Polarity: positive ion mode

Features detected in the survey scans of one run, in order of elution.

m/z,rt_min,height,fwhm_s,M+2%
680.478,1.49,2.1e5,18,-
654.331,1.49,2.0e5,8,-
716.522,1.49,1.7e5,23,-
886.401,1.49,1.6e5,9,-
864.575,1.49,1.6e5,12,-
441.788,1.49,1.4e5,18,-
684.201,1.49,1.3e5,15,-
702.211,1.49,1.2e5,15,-
721.506,1.49,1.1e5,12,-
674.285,1.49,1.0e5,15,-
860.543,1.49,7.9e4,8,-
777.231,1.49,7.7e4,8,-
892.677,1.49,6.8e4,14,-
729.525,1.49,6.0e4,12,-
700.571,1.52,4.2e5,17,-
86.951,1.52,4.1e5,15,-
804.552,1.52,3.8e5,17,-
838.560,1.52,3.6e5,21,-
778.572,1.52,3.4e5,17,-
90.177,1.52,3.1e5,15,-
89.953,1.52,3.0e5,15,-
81.505,1.52,2.9e5,18,-
87.175,1.52,2.6e5,17,-
864.645,1.52,2.5e5,15,-
87.734,1.52,2.5e5,17,-
824.614,1.52,2.3e5,17,-
742.536,1.52,2.3e5,15,-
84.396,1.52,2.2e5,14,-
819.607,1.52,2.2e5,9,-
842.660,1.52,2.1e5,17,-
811.667,1.52,2.0e5,24,-
87.063,1.52,1.9e5,15,-
88.512,1.52,1.9e5,14,-
730.572,1.52,1.8e5,20,-
554.176,1.52,1.8e5,8,-
884.612,1.52,1.8e5,15,-
85.398,1.52,1.5e5,12,-
526.361,1.52,1.4e5,9,-
87.286,1.52,1.4e5,9,-
728.556,1.52,1.4e5,17,-
88.288,1.52,1.4e5,9,-
92.732,1.52,1.4e5,15,-
90.290,1.52,1.4e5,14,-
85.394,1.52,1.4e5,15,-
89.618,1.52,1.3e5,14,-
463.130,1.52,1.3e5,12,-
520.509,1.52,1.3e5,9,-
740.556,1.52,1.3e5,20,-
749.528,1.52,1.3e5,24,-
820.583,1.52,1.3e5,17,-
738.541,1.52,1.2e5,15,-
79.840,1.52,1.2e5,12,-
878.567,1.52,1.2e5,15,-
92.956,1.52,1.2e5,15,-
90.064,1.52,1.1e5,18,-
88.624,1.52,1.1e5,15,-
92.284,1.52,9.9e4,12,-
703.213,1.52,9.7e4,8,-
90.176,1.52,9.7e4,18,-
83.617,1.52,9.0e4,14,-
890.661,1.52,8.9e4,20,-
81.170,1.52,8.6e4,15,-
846.597,1.52,8.6e4,6,-
450.340,1.52,8.6e4,18,-
87.061,1.52,7.7e4,14,-
818.638,1.52,7.6e4,23,-
90.514,1.52,7.4e4,12,-
90.401,1.52,7.1e4,11,-
92.844,1.52,6.9e4,14,-
78.173,1.52,6.8e4,26,-
85.505,1.52,6.3e4,15,-
82.727,1.52,6.0e4,14,-
85.846,1.52,5.3e4,8,-
93.068,1.52,5.0e4,11,-
245.194,1.52,5.0e4,12,-
692.557,1.54,4.0e5,18,-
798.597,1.54,3.9e5,14,-
84.507,1.54,3.8e5,8,-
780.588,1.54,2.9e5,26,-
814.685,1.54,2.8e5,30,-
818.603,1.54,2.6e5,15,-
740.521,1.54,2.4e5,23,-
690.541,1.54,2.4e5,15,-
125.000,1.54,2.0e5,21,-
84.618,1.54,1.8e5,21,-
778.536,1.54,1.6e5,14,-
81.392,1.54,1.6e5,26,-
538.520,1.54,1.6e5,21,-
184.069,1.54,1.6e5,26,-
82.955,1.54,1.6e5,15,-
89.840,1.54,1.5e5,18,-
84.731,1.54,1.5e5,8,-
92.508,1.54,1.5e5,9,-
190.050,1.54,1.4e5,15,-
87.509,1.54,1.3e5,21,-
84.283,1.54,1.3e5,20,-
628.194,1.54,1.2e5,17,-
223.063,1.54,1.2e5,15,-
86.950,1.54,1.1e5,18,-
371.101,1.54,1.1e5,15,-
